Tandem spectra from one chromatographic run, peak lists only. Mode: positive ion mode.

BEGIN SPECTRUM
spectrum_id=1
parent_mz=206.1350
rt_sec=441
206.1388;100.0
204.0728;10.4
189.1270;8.9
170.1169;7.5
188.1332;6.4
176.9677;4.4
190.8280;1.8
END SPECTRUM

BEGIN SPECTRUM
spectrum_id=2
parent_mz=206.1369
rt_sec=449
206.1349;100.0
80.9483;21.7
76.0721;13.1
END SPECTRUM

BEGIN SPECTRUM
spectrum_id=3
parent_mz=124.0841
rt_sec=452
124.0852;100.0
124.0354;16.6
123.0830;15.8
END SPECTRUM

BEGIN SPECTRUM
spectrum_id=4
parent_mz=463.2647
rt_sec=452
383.3116;100.0
384.3188;24.7
385.3195;11.1
131.0685;4.9
339.2005;4.7
300.2280;4.6
347.0824;4.6
384.2634;4.4
177.1131;4.3
391.2467;4.3
252.0925;4.2
443.3831;4.2
460.3368;4.2
189.1437;4.1
131.1086;3.9
226.0445;3.8
147.1049;3.8
401.1590;3.4
END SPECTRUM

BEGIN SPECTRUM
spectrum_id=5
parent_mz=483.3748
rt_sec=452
481.3557;100.0
483.3751;58.2
443.3918;50.0
235.7917;37.6
163.0890;26.2
406.3559;23.0
420.2206;22.5
466.2577;21.4
133.0856;20.1
107.0883;18.8
353.2984;18.8
90.0699;18.2
232.0653;18.2
361.2636;18.2
362.2325;17.5
126.9637;16.9
481.4030;16.7
137.1248;16.4
END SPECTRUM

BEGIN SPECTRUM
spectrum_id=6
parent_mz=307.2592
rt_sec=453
307.2587;100.0
305.1577;9.9
151.1505;8.6
271.2354;8.5
135.1135;7.7
223.1493;7.7
289.2525;7.0
163.1497;6.6
109.1006;6.5
203.1753;6.5
305.2346;6.1
185.0738;6.0
237.1788;5.4
261.2516;5.2
305.1092;5.2
201.1600;4.6
278.1804;4.6
272.8760;4.4
END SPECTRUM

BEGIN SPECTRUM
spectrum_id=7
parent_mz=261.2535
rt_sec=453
261.2553;100.0
149.1302;49.2
95.0835;43.4
121.1036;35.3
109.0988;33.5
151.1476;29.8
165.1618;23.1
219.1395;18.5
174.0910;18.2
227.1497;18.0
205.1975;17.6
97.0995;17.1
162.1002;16.9
227.1871;16.9
135.1134;16.2
107.0843;15.5
247.1191;14.8
189.1272;13.2
END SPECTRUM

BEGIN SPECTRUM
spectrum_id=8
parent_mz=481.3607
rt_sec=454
481.3658;100.0
479.3497;10.3
226.1786;10.0
472.3273;9.3
441.3593;8.6
267.0833;8.6
473.2835;8.2
445.2258;7.9
417.3217;7.8
161.1228;7.7
319.2261;7.1
107.0928;6.9
121.0994;6.9
378.7596;6.7
344.1085;6.6
385.3020;6.4
323.1744;6.3
249.1964;6.0
END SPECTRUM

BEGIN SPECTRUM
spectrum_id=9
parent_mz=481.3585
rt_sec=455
481.3589;100.0
464.3652;33.8
422.2084;31.6
479.3158;28.9
133.1058;27.9
247.1487;27.7
162.9980;26.2
479.3495;26.2
312.1235;24.7
103.0724;24.0
172.1131;24.0
281.1599;20.7
429.2538;20.7
176.1313;19.5
171.9573;18.3
409.9618;18.3
379.1742;18.0
259.2317;17.5
END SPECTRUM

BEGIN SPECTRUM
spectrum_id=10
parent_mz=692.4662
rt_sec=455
177.1118;100.0
133.0854;94.1
221.1334;74.6
689.5016;65.3
479.9440;45.8
347.2572;44.1
191.1239;41.5
684.9544;41.5
485.3449;39.0
131.0706;37.3
189.1480;37.3
690.0084;37.3
375.2008;36.4
90.0622;36.0
385.2498;36.0
656.4488;36.0
333.1821;34.3
592.1971;34.3
END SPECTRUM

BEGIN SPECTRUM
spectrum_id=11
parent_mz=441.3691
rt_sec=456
441.3663;100.0
205.1935;61.0
181.1177;26.4
167.1114;21.9
235.1684;16.6
192.1824;14.7
191.1709;14.5
195.1364;13.7
217.1909;12.1
420.2079;12.0
420.2356;12.0
273.1800;11.7
135.1152;11.4
237.1849;11.0
235.1969;10.9
405.2232;10.4
245.2304;10.2
203.1842;10.1
END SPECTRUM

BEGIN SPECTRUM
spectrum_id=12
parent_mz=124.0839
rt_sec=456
124.0854;100.0
123.0911;11.0
124.0392;5.5
123.1126;5.4
END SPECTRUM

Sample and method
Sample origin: Homo sapiens
Mass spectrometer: maXis
Preparation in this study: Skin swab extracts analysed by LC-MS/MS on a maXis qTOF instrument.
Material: skin swab extract
Study: skin swabs
